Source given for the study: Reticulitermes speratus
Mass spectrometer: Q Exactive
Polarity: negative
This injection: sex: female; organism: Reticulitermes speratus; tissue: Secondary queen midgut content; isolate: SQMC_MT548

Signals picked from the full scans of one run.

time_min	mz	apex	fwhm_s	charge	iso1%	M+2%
18.64	457.1190	1.7e4	87	-	-	-
18.64	274.8899	1.6e4	28	-	-	-
18.64	370.9311	1.6e4	73	-	-	-
18.64	294.8849	1.4e4	86	-	-	-
18.64	379.8772	1.3e4	9	-	-	-
18.67	660.7100	2.0e4	13	-	-	-
18.67	346.8729	1.5e4	19	-	-	-
18.67	337.9522	1.4e4	116	-	-	-
18.69	332.8701	2.9e4	314	-	-	-
18.69	384.0545	1.6e4	19	-	-	-
18.69	277.8766	1.3e4	58	-	-	-
18.69	601.7940	1.3e4	24	-	-	-
18.69	294.9539	1.3e4	32	-	-	-
18.72	480.1698	1.4e4	10	-	-	-
18.75	380.8998	2.2e4	28	-	-	-
18.78	391.8517	1.8e4	23	-	-	-
18.78	488.8792	1.4e4	9	-	-	-
18.78	502.8583	1.4e4	33	-	-	-
18.78	521.8112	1.3e4	7	-	-	-
18.78	434.8933	1.3e4	10	-	-	-
18.81	437.8471	2.1e4	36	-	-	-
18.81	344.8648	1.3e4	20	-	-	-
18.84	283.9292	1.6e4	64	-	-	-
18.84	334.9507	1.5e4	80	-	-	-
18.84	585.8197	1.3e4	13	-	-	-
18.86	404.9180	2.1e4	38	-	-	-
18.86	518.8317	1.6e4	42	-	-	-
18.86	231.8708	1.3e4	112	-	-	-
18.88	366.9104	1.7e4	12	-	-	-
18.88	424.9098	1.5e4	44	-	-	-
18.88	490.8070	1.5e4	12	-	-	-
18.91	488.8079	3.9e4	7	-	-	-
18.91	524.8483	3.7e4	69	-	-	-
18.91	459.8050	2.0e4	14	-	-	-
18.91	556.7950	2.0e4	24	-	-	-
18.91	316.8748	1.8e4	22	-	-	-
18.91	586.8189	1.7e4	15	-	-	-
18.91	305.8605	1.7e4	12	-	-	-
18.91	401.8820	1.6e4	25	-	-	-
18.91	573.7885	1.6e4	20	-	-	-
18.91	416.8319	1.4e4	81	-	-	-
18.91	657.2560	1.4e4	16	-	-	-
18.91	405.8640	1.3e4	53	-	-	-
18.95	469.7801	1.8e4	127	-	-	-
18.95	313.2387	1.5e4	10	-	-	-
18.98	354.0610	1.5e4	88	-	-	-
19.01	342.0071	1.4e4	74	-	-	-
19.01	315.0500	1.4e4	47	-	-	-
19.01	442.8823	1.3e4	19	-	-	-
19.01	294.9147	1.3e4	35	-	-	-
19.04	391.8518	1.7e4	35	-	-	-
19.04	434.8931	1.6e4	62	-	-	-
19.04	547.1541	1.3e4	31	-	-	-
19.09	408.1604	2.1e4	8	-	-	-
19.09	234.9121	1.4e4	168	-	-	-
19.12	447.9232	1.6e4	24	-	-	-
19.12	480.9894	1.5e4	54	-	-	-
19.12	305.9174	1.4e4	100	-	-	-
19.12	453.8569	1.3e4	29	-	-	-
19.14	290.9342	1.4e4	10	-	-	-
19.17	485.8390	1.6e4	37	-	-	-
19.17	539.8235	1.6e4	24	-	-	-
19.17	241.8822	1.5e4	14	-	-	-
19.17	348.8697	1.3e4	180	-	-	-
19.17	374.8953	1.3e4	74	-	-	-
19.17	252.9161	1.3e4	19	-	-	-
19.20	521.7732	3.6e4	10	-	-	-
19.20	498.7829	3.5e4	11	-	-	-
19.20	310.8574	3.3e4	9	-	-	-
19.20	540.8214	3.2e4	12	-	-	-
19.20	437.8140	3.1e4	10	-	-	-
19.20	305.8607	2.3e4	11	-	-	-
19.20	450.8442	2.2e4	14	-	-	-
19.20	473.8366	2.2e4	9	-	-	-
19.20	350.9126	2.1e4	31	-	-	-
19.20	494.8246	2.0e4	11	-	-	-
19.20	608.8096	1.5e4	10	-	-	-
19.20	377.9378	1.5e4	28	-	-	-
19.20	300.9197	1.4e4	27	-	-	-
19.20	257.9931	1.3e4	72	-	-	-
19.20	391.8175	1.3e4	9	-	-	-
19.20	400.8352	1.3e4	17	-	-	-
19.23	490.8082	1.6e4	15	-	-	-
19.23	310.8885	1.4e4	15	-	-	-
19.23	306.9092	1.3e4	86	-	-	-
19.26	475.8102	1.6e4	47	-	-	-
19.26	488.8785	1.5e4	21	-	-	-
19.26	660.7091	1.5e4	65	-	-	-
19.26	374.8460	1.5e4	51	-	-	-
19.26	521.8099	1.4e4	14	-	-	-
19.29	392.8692	2.1e4	128	-	-	-
19.29	427.8571	2.0e4	192	-	-	-
19.29	606.0739	1.9e4	178	-	-	-
19.29	355.1008	1.5e4	7	-	-	-
19.29	409.9557	1.4e4	46	-	-	-
19.35	354.9571	2.0e4	84	-	-	-
19.38	469.8653	1.3e4	16	-	-	-
19.40	451.8673	1.6e4	36	-	-	-
19.40	325.8621	1.6e4	125	-	-	-
19.40	308.9269	1.4e4	17	-	-	-
19.43	703.2617	1.6e4	59	-	-	-
19.43	329.8659	1.4e4	30	-	-	-
19.43	233.9928	1.3e4	128	-	-	-
19.45	466.8161	2.2e4	11	-	-	-
19.45	459.8045	2.0e4	24	-	-	-
19.45	533.8061	2.0e4	87	-	-	-
19.45	556.7958	1.5e4	9	-	-	-
19.48	299.2589	1.8e4	10	-	-	-
19.48	601.7946	1.5e4	14	-	-	-
19.50	406.8469	1.8e4	69	-	-	-
19.50	334.8651	1.6e4	17	-	-	-
19.53	566.7728	2.0e4	18	-	-	-
19.56	482.8106	2.8e4	31	-	-	-
19.56	237.8972	1.5e4	65	-	-	-
19.59	380.8997	1.6e4	149	-	-	-
19.59	349.9443	1.4e4	149	-	-	-
19.59	460.8573	1.3e4	17	-	-	-
19.62	366.9050	2.6e4	23	-	-	-
19.62	342.8246	1.4e4	26	-	-	-
19.62	485.8391	1.3e4	10	-	-	-
19.62	500.7839	1.3e4	44	-	-	-
19.64	384.8621	1.5e4	20	-	-	-
19.64	366.8864	1.5e4	58	-	-	-
19.64	278.9872	1.3e4	91	-	-	-
19.67	445.8318	1.5e4	95	-	-	-
19.71	313.2385	1.5e4	61	-	-	-
19.71	585.8191	1.5e4	46	-	-	-
19.71	418.8453	1.4e4	39	-	-	-
19.71	294.8849	1.3e4	19	-	-	-
19.73	469.8656	1.6e4	30	-	-	-
19.73	457.1189	1.4e4	8	-	-	-
19.73	261.8509	1.4e4	41	-	-	-
19.76	404.8474	1.6e4	33	-	-	-
19.76	487.8107	1.4e4	33	-	-	-
19.79	264.8828	3.5e4	44	-	-	-
19.79	409.8673	2.2e4	133	-	-	-
19.79	369.9217	1.8e4	45	-	-	-
19.79	391.8717	1.3e4	72	-	-	-
19.81	505.8338	1.3e4	17	-	-	-
19.81	302.9433	1.3e4	18	-	-	-
19.84	547.1540	1.6e4	72	-	-	-
19.84	369.8702	1.3e4	12	-	-	-
19.87	376.8908	1.8e4	42	-	-	-
19.87	346.9242	1.7e4	56	-	-	-
19.87	294.9538	1.3e4	38	-	-	-
19.87	573.7904	1.3e4	23	-	-	-
19.90	434.8716	1.7e4	102	-	-	-
19.90	307.9370	1.6e4	42	-	-	-
19.90	379.1370	1.4e4	34	-	-	-
19.90	243.9465	1.4e4	25	-	-	-
19.90	457.1189	1.4e4	31	-	-	-
19.90	618.7861	1.4e4	13	-	-	-
19.90	338.8873	1.3e4	43	-	-	-
19.95	437.8470	2.0e4	75	-	-	-
19.95	325.8623	1.8e4	83	-	-	-
19.95	492.8049	1.8e4	64	-	-	-
19.95	703.2630	1.5e4	6	-	-	-
19.95	420.8919	1.5e4	12	-	-	-
19.95	384.0542	1.3e4	79	-	-	-
19.95	378.9069	1.3e4	50	-	-	-
19.97	447.9226	1.5e4	19	-	-	-
19.97	340.9163	1.5e4	15	-	-	-
20.00	432.8200	1.7e4	10	-	-	-
20.00	349.8676	1.5e4	39	-	-	-
20.00	353.8553	1.4e4	54	-	-	-
20.03	421.8420	1.6e4	84	-	-	-
20.06	357.0610	1.6e4	76	-	-	-
20.08	334.9509	1.9e4	20	-	-	-
20.08	236.9287	1.9e4	29	-	-	-
20.08	328.8849	1.5e4	32	-	-	-
20.08	310.8799	1.4e4	29	-	-	-
20.08	343.8935	1.3e4	76	-	-	-
20.11	488.8087	2.0e4	10	-	-	-
20.11	592.8359	1.7e4	73	-	-	-
20.11	450.8443	1.6e4	20	-	-	-
20.11	521.7740	1.4e4	11	-	-	-
20.11	304.9581	1.3e4	65	-	-	-
20.14	703.2623	1.5e4	15	-	-	-
20.14	601.7938	1.4e4	26	-	-	-
20.14	416.8318	1.3e4	44	-	-	-
20.20	370.9311	1.7e4	29	-	-	-
20.20	535.8052	1.3e4	17	-	-	-
20.22	311.8516	1.7e4	17	-	-	-
20.22	588.7641	1.7e4	8	-	-	-
20.22	348.9135	1.5e4	61	-	-	-
20.22	476.8309	1.3e4	31	-	-	-
20.25	361.9706	1.3e4	44	-	-	-
20.28	262.9116	2.3e4	12	-	-	-
20.28	273.8814	1.5e4	72	-	-	-
20.28	490.8073	1.4e4	35	-	-	-
20.33	469.8659	1.5e4	13	-	-	-
20.36	302.9431	1.3e4	30	-	-	-
20.38	498.7843	1.5e4	9	-	-	-
20.38	259.9337	1.4e4	25	-	-	-
20.41	434.1644	1.5e4	8	-	-	-
20.41	428.8384	1.3e4	24	-	-	-
20.46	309.8563	3.1e4	28	-	-	-
20.46	410.8120	1.6e4	89	-	-	-
20.46	231.0058	1.5e4	11	-	-	-
20.46	440.7914	1.5e4	70	-	-	-
